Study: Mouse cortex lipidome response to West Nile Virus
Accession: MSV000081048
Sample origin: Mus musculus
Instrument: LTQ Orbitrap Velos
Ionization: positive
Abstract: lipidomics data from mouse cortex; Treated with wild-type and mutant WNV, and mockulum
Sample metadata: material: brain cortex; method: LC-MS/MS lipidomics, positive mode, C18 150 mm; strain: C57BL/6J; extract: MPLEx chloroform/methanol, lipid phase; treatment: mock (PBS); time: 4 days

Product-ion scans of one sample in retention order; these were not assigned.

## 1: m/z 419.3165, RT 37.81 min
402.3779(253),401.3795(185),383.4152(37),373.3181(13),363.2008(13),361.1878(22),359.2711(32),336.3700(33),333.9414(27),329.1802(13),307.2238(61),293.1601(158),291.2923(11),289.1063(267),279.2031(31),275.1687(999),273.7984(11),272.0603(22),261.1292(321),246.8724(19),232.0902(11),208.1327(30),205.1860(18),183.0117(20),181.1279(18),167.1849(16),163.2123(32),148.9448(94),141.1143(174),127.0839(288),123.1143(26),113.0963(105)

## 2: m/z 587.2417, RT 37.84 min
570.1993(999),569.3749(306),568.3769(54),559.4188(11),542.9910(12),524.5280(13),523.5569(12),494.7972(10),473.2787(13),398.4059(10),341.9143(125),340.9702(38),340.0248(14),213.1870(34),212.1687(52),211.1674(121)

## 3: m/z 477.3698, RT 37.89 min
461.2944(28),460.5323(167),459.3790(999),458.4016(106),450.4590(27),445.4737(26),442.3033(44),441.3451(61),436.1577(26),435.3615(32),433.4706(35),432.3518(191),431.4035(50),421.3880(50),419.3304(121),417.1776(32),404.4146(47),398.3635(37),394.2384(24),388.3734(98),378.4318(111),363.3645(24),351.3250(32),345.1262(62),341.0887(28),329.0938(27),321.2084(22),302.9172(31),291.2698(23),281.3132(30),271.2805(33),252.1279(23),234.2071(35),213.1385(47),212.2296(24),139.0390(30)

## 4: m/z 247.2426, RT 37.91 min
229.1826(199),219.2118(124),205.2079(220),201.1655(66),191.1133(715),189.1816(13),187.0368(90),177.1123(529),175.0387(31),164.0548(57),163.0867(694),161.9934(50),155.0207(34),151.1334(346),149.1055(999),137.1250(226),135.9449(16),135.0082(995),125.0799(16),124.0858(54),123.1232(80),121.1019(384),111.1433(33),109.1397(155),107.1135(102),97.1323(58),95.1177(211),81.0594(83)

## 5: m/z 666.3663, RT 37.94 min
621.3092(999),565.2465(172),535.2328(13),509.1849(405),453.1201(87),433.1533(55),377.0876(15),335.1757(100),279.1143(98),271.2051(62),243.1730(13),241.1948(13),223.0516(46),215.1414(17),117.0097(16)

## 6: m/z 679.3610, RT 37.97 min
663.6272(135),662.4830(999),661.4180(951),660.5463(324),653.0327(71),648.9908(133),645.4354(86),637.3802(153),635.7202(243),634.5616(193),625.5360(101),620.5969(335),618.7080(67),605.5488(142),601.4479(172),594.0352(69),591.3064(93),581.4727(210),494.3929(69),491.1886(69),479.3498(70),463.2108(101),451.5531(67),432.3936(107),417.4220(69),407.3387(163),399.4456(87),381.1781(99),364.4484(117),322.1753(94),308.9500(87),304.3521(216),303.2121(73),291.1675(118),270.2351(98),177.1595(85)

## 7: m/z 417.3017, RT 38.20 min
401.2427(17),400.2178(999),334.1750(554),278.2278(41),214.1719(26),212.2629(33),205.9711(236),203.9828(10),170.0173(82)

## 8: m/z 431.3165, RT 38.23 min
431.3190(184),415.3746(20),414.3418(999),413.3928(19),349.0261(29),348.2581(584),343.0075(12),320.9089(517),318.9102(253),292.2451(44),226.2249(38),210.9246(45),208.9073(55),206.0279(240),170.0497(98),125.1112(10)

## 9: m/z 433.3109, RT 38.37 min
433.3156(999),416.2890(406),415.2939(34),379.3231(6),350.2414(402),349.2482(44),348.2477(8),322.9155(13),320.9185(17),294.3049(5),293.3031(8),292.2994(55),226.2524(27),212.9468(11),210.9498(83),209.0776(10),208.9526(69),208.0696(224),207.0760(23),206.0729(16),170.0961(78),98.9841(260)

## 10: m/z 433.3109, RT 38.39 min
416.2499(999),415.3325(57),377.0902(12),350.7977(16),350.1914(527),349.1982(27),322.8701(295),321.8085(12),320.8627(391),318.9284(47),293.2504(18),292.2032(27),228.1805(37),226.1631(33),210.9017(28),208.9124(38),207.9887(184),207.1370(22),206.0725(24),171.0243(11),170.0280(84)

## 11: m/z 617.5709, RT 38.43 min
600.3228(75),599.5181(464),583.3909(81),580.9570(31),575.3972(62),573.3254(46),567.1493(41),565.2868(34),560.2225(27),559.4644(999),557.4452(51),555.7819(45),550.0638(61),549.4493(44),541.2985(34),537.3516(62),533.5100(139),528.2673(41),519.5056(30),518.7242(116),491.4314(30),488.7098(57),477.3643(39),430.2127(29),412.1546(48),395.3142(108),393.2641(30),389.3283(61),386.2404(35),339.9179(50),335.2535(107),278.0056(100),256.9821(47),237.1418(54),226.0107(38),211.1074(59)

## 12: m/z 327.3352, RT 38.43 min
233.0349(85),215.0716(82),174.9924(332),164.9203(156),153.0690(73),98.9841(999)

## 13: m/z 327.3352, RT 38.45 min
311.2980(39),310.1855(20),309.1501(238),299.2390(24),293.6867(13),292.2681(15),285.2381(45),283.1366(23),281.2560(167),274.0808(12),271.1605(92),268.1360(27),267.0800(36),263.1450(32),253.0569(36),250.9261(999),249.1918(24),244.9313(15),243.1612(13),227.1411(25),223.1386(15),199.2294(16),194.0124(14),182.8672(11),177.1261(39),174.9258(95),162.9311(11),150.1788(13),134.9814(11),133.1024(34),123.0986(10),121.0842(13)

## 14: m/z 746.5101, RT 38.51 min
729.4564(16),728.4921(353),703.5010(28),685.4757(14),648.5127(26),647.6538(11),623.4651(14),606.4230(11),605.5251(266),574.4973(15),558.4442(16),531.4563(12),513.4375(20),506.3164(27),478.1443(30),463.2704(31),438.3189(11),404.2365(12),383.1941(592),366.0203(14),365.0864(35),364.1977(999),362.2661(10),291.1111(29),266.2338(38)

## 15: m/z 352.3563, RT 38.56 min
335.3248(999),334.2340(640),333.3133(559),318.1808(158),317.2596(500),309.1895(90),307.2144(222),296.2482(286),293.1625(220),292.0235(309),289.0884(110),282.1387(197),281.1049(97),280.1008(81),278.0987(175),275.0184(82),270.2427(92),268.1572(164),267.0963(167),263.3055(141),254.2964(380),247.8885(114),240.2933(80),237.2250(84),230.9354(76),224.1254(162),222.1460(67),217.2083(72),210.0932(72),196.0760(101),163.9283(131),149.0633(97),139.1054(139),124.0635(196),113.0551(80),111.0574(173)

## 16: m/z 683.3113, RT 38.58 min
668.2009(20),666.1544(999),664.6540(124),663.4624(47),651.4178(22),647.3898(21),640.5563(63),638.3242(90),636.4946(22),627.3685(66),624.4940(35),623.4148(19),619.4639(25),601.0468(21),585.6491(46),563.5726(61),541.6981(22),500.0445(82),483.1129(19),476.4529(38),475.4291(23),442.2806(18),426.2745(26),422.2756(18),421.1906(17),369.4576(27),355.1030(16),354.3562(28),327.1902(25),316.2869(24),312.2388(51),309.3272(78),287.2463(27),283.1238(20),273.1960(17),264.3018(30)

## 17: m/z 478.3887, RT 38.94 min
478.3917(999),460.3333(113),426.2905(54),426.1906(44),385.8309(43),216.8554(47),155.1496(41),149.0227(144),107.8745(38)

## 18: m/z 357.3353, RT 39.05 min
299.9141(62),299.8653(132),287.0063(149),282.9686(58),261.9655(62),241.8122(119),233.9311(55),166.9567(98),164.9575(92),164.9214(75),158.0839(64),129.8688(70),128.9531(140),115.0389(999)

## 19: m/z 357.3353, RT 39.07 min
341.1164(25),340.1267(38),339.2756(999),327.1154(20),321.2308(36),315.8717(38),315.0655(32),301.3233(29),295.2437(21),293.0598(27),285.2531(125),275.0615(40),271.9519(26),270.0797(15),269.0551(51),266.9747(17),257.1715(44),252.1075(19),246.2122(24),245.1151(630),243.1111(32),239.2192(27),237.1602(45),233.0945(37),227.2104(57),225.0346(25),219.2050(18),211.1144(16),209.2017(24),207.2078(22),199.0843(19),197.1201(42),146.9743(41),133.0225(204),128.8288(27),115.0661(236)

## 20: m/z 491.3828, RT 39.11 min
488.9265(33),483.0401(37),474.4861(283),473.3591(999),455.4384(84),449.0704(54),447.3200(28),446.4183(108),445.3836(61),435.5221(29),433.2478(56),431.3048(147),428.0165(59),415.3908(68),408.2350(57),407.2583(30),406.0583(152),401.9591(34),398.7208(50),391.1813(49),377.3805(46),375.1746(52),374.3121(31),373.2449(29),369.1962(59),361.2660(32),360.1033(40),357.3134(33),347.4174(34),341.1450(73),333.1339(31),297.1430(53),291.9787(69),253.1378(54),235.2144(28),221.0412(45)

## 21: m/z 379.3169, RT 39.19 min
368.2384(164),362.1683(719),361.3645(999),349.3302(176),337.1434(302),335.1147(110),334.2953(266),333.1115(375),329.3092(101),319.1936(418),294.0762(101),291.1071(158),267.2786(57),265.2697(59),263.1680(92),237.2752(142),234.9720(108),223.2127(85),199.0860(150),151.1608(249),123.0988(161),121.0388(64),120.0860(65)

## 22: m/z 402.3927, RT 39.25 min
402.3925(386),385.3194(384),384.2872(999),374.2616(45),372.2588(31),370.2229(42),367.2110(88),366.2537(192),359.1839(67),357.0536(125),354.0128(54),347.1677(62),346.0602(84),343.2303(49),342.2185(70),339.1844(151),329.3312(30),319.3515(55),316.9523(218),291.0956(107),259.0262(39),245.0903(55),239.1566(97),231.1256(61),225.7386(57),224.1703(31),209.9196(59),204.1178(38),194.1396(95),184.0384(69),178.1249(30),177.1565(69),135.0108(88),133.1138(39),118.0657(236),103.0034(36)

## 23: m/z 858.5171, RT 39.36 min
840.5033(22),804.2476(12),802.4075(76),801.5681(11),800.7311(15),772.4144(17),771.5492(319),770.5402(15),760.5061(131),718.3204(22),691.4143(16),673.5016(999),672.5422(47),671.5472(28),651.6268(119),598.3956(35),509.2053(28),341.3112(14),207.8638(85)

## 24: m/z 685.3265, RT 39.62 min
676.2011(33),668.3246(61),667.5721(254),666.8696(61),642.6680(17),641.4351(65),627.1424(16),625.3838(27),600.3354(47),592.3973(58),587.6384(22),583.4461(23),579.1989(26),573.7984(20),535.0118(32),499.4496(16),439.3352(23),430.0898(999),429.0324(443),415.1783(22),407.3242(23),399.3263(20),391.0566(16),381.2129(22),356.1152(99),354.9979(103),351.2933(22),343.9910(18),341.9790(59),340.9833(69),295.1431(59),267.9775(25),243.0867(57),221.0285(17),212.1283(20),210.1052(19)

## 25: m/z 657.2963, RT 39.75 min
647.8978(467),640.3821(472),639.4875(476),638.7013(154),629.4865(66),626.2678(86),622.2379(999),612.6223(67),601.2974(48),583.3053(187),573.4630(50),572.1642(90),570.9659(58),559.4374(113),542.9282(144),537.5570(95),529.2957(64),523.2906(49),516.1211(103),454.1940(84),431.2592(87),393.2654(51),390.2832(79),372.1104(72),361.7940(117),359.1986(58),351.3495(72),299.2879(61),292.1160(939),285.1242(73),274.0298(926),216.1200(83),204.2555(224),196.7691(117),186.0868(100),178.9831(108)

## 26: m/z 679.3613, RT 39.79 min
662.5670(793),661.2750(999),651.8524(280),643.2978(132),635.2948(224),633.4703(153),631.1071(226),621.6897(128),619.2276(244),615.7204(100),606.3005(81),605.2386(284),597.3876(122),594.3174(147),592.9055(97),578.4528(67),577.7225(132),571.3549(176),549.5504(111),548.5040(131),541.6879(153),537.2672(141),491.5591(126),459.2475(188),421.3728(94),405.3456(104),398.1027(186),395.3187(239),391.3425(243),339.9435(123),329.6923(222),295.1220(70),270.1151(147),255.0847(299),240.0395(122),209.0977(109)

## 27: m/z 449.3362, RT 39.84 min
443.1687(74),432.2694(529),431.2970(999),413.4961(228),407.0550(131),405.3327(77),404.2378(136),403.4487(170),396.6587(151),395.3807(453),393.1295(216),392.3234(167),389.1394(286),370.9304(74),368.8711(79),366.3449(48),365.1852(93),364.2657(98),354.1039(69),347.4187(88),337.3475(58),335.0995(53),325.2083(125),319.2063(98),275.2167(63),267.0019(95),265.2807(141),259.0807(95),240.1966(42),225.0811(67),222.0045(87),208.0337(45),206.9210(47),151.1345(127),122.8920(89),108.0136(56)

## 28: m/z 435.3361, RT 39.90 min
212.9471(35),210.9498(105),208.9524(25),171.1489(98),156.1046(11),154.1224(114),150.0263(15),149.0238(17),109.1012(33),100.9889(16),98.9842(999),95.0854(12)

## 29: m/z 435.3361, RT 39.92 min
418.3595(112),417.3507(154),393.3723(23),390.3318(25),376.8948(24),333.8763(26),325.8533(27),324.8480(337),323.9083(103),322.8642(999),321.9207(24),320.9168(305),309.2459(44),308.2270(66),295.2089(69),294.1727(55),293.2251(41),291.1073(88),290.1679(83),289.0974(31),277.1555(120),276.2327(114),274.9769(73),266.9927(24),212.9784(57),210.8925(82),208.8808(39),171.1869(71),154.1997(23),143.1256(36),142.0628(130),141.0917(91),129.1148(34),128.1304(70),127.0853(88),99.0360(23)

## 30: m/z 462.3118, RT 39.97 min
445.2206(104),444.2878(466),417.2473(13),378.2796(15),256.9910(17),256.2071(999),254.1795(318),236.2326(70),220.0092(268),206.9956(147),179.0076(50),124.9399(26)

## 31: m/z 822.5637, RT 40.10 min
805.6334(12),804.6304(999),791.1858(30),786.4700(18),779.6506(39),766.5328(13),763.5730(47),749.6918(11),681.6549(72),679.5188(10),660.5795(10),642.5307(15),637.6599(18),605.4600(12),604.2803(35),586.5109(17),496.3817(40),431.3521(18),413.2819(10),388.0917(10),386.1808(21),183.9776(123)

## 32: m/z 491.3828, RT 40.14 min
483.0235(40),474.4260(155),473.4297(999),463.5101(165),457.4370(54),455.4570(58),449.4429(44),447.1324(64),446.4044(357),445.4732(118),435.3043(59),431.4409(55),428.3350(21),419.2978(50),417.3440(40),409.0268(32),406.9477(22),405.0539(24),404.0392(28),402.9804(75),400.9645(28),365.2807(53),361.2404(27),360.3103(37),337.3733(34),333.2304(50),319.1309(28),308.2499(85),291.3101(28),249.2602(30),235.0818(27),228.2199(32),222.0852(33),208.2058(23),165.1062(33),137.0222(24)

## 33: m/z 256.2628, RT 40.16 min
239.1066(595),238.1463(999),237.1703(44),227.9876(162),221.1839(225),220.2675(129),214.1893(65),213.0269(242),211.2312(111),210.1443(61),209.0812(60),205.1461(193),198.1090(100),197.0139(137),196.2016(304),184.1835(81),180.0931(97),135.1527(166),116.1032(159),100.0682(124)

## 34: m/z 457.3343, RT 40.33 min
441.3065(113),440.3061(999),375.1583(33),374.2140(535),325.2975(58),318.3135(35),252.2537(27),218.0679(11),205.9726(211),174.0937(30),170.0283(66)

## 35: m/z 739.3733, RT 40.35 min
729.7632(109),725.1487(130),721.5734(451),720.7802(630),703.3820(144),695.2355(97),694.4246(514),693.4305(426),681.5388(325),679.5402(167),675.5076(116),668.7037(219),667.3137(84),662.6316(166),654.2012(243),641.5586(357),640.7133(160),619.7017(153),618.2209(83),609.4371(85),604.7605(175),598.6065(999),597.4882(644),569.3699(80),565.4417(117),497.6759(90),484.2432(87),468.2180(169),460.1006(84),451.6812(100),424.3586(89),403.1875(95),376.1941(200),375.1057(340),314.1505(143),267.0330(105)

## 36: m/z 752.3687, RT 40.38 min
734.4464(356),733.6002(251),715.7280(87),709.7456(75),708.4811(85),694.3751(62),693.4999(112),691.2900(63),689.6962(140),666.9661(85),654.5957(441),653.6201(999),632.6964(112),628.5151(87),611.5325(468),610.6042(503),608.5529(81),605.6477(61),603.7551(57),572.4423(59),544.9756(64),538.2117(71),521.4631(76),486.3102(60),473.4091(176),457.4816(176),450.4450(77),393.3662(61),392.0126(161),366.2395(81),364.2570(147),360.3887(106),341.2349(71),326.1056(62),185.0737(73),184.0380(652)

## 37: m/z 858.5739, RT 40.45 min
845.8188(11),789.0762(12),771.4886(58),691.5250(17),673.5151(333),651.5336(142),516.6671(10),509.2065(43),487.2141(14),443.2533(23),359.8868(11),283.2325(10),268.0203(10),232.8707(11),207.9977(999),199.1468(12),184.0733(71),173.8626(12),141.0803(11),133.1011(18),120.9660(188),119.0846(12),117.0772(10),117.0712(10),110.0212(50),109.1007(13),95.0858(22),93.0705(13),91.0544(14)

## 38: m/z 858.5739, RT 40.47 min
842.2062(10),841.5707(16),840.6012(47),815.5364(12),814.8102(11),802.3583(12),772.3828(25),771.5139(543),760.6292(170),691.6178(20),674.4501(28),673.5186(999),672.6207(73),652.7148(10),651.6099(219),638.5428(14),598.5431(11),530.5903(18),509.0674(25),500.3211(15),471.4557(10),402.2184(15),207.9580(106),183.9724(11)

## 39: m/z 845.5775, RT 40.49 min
845.5737(709),828.4700(68),827.5635(250),814.4769(33),803.4799(107),802.3289(93),801.1387(65),786.5269(182),785.5709(84),782.5778(49),774.0607(33),761.1997(71),747.7373(108),722.5444(56),712.5232(34),682.3422(32),668.8644(37),660.6569(82),632.3948(485),630.2699(57),576.3134(395),564.4359(999),553.1946(34),549.2499(34),507.5569(48),506.1035(49),505.2267(35),483.3883(33),482.3292(45),460.4500(32),459.1708(52),346.1631(125),222.2002(39),219.1970(177),217.1944(170),184.1046(45)

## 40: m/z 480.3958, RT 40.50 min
480.4012(999),431.9943(9),371.0865(8),293.7564(8),292.2384(8),253.7570(8),196.1301(30),175.1516(26),174.1486(341),156.1380(20),149.0236(14),128.9535(20)
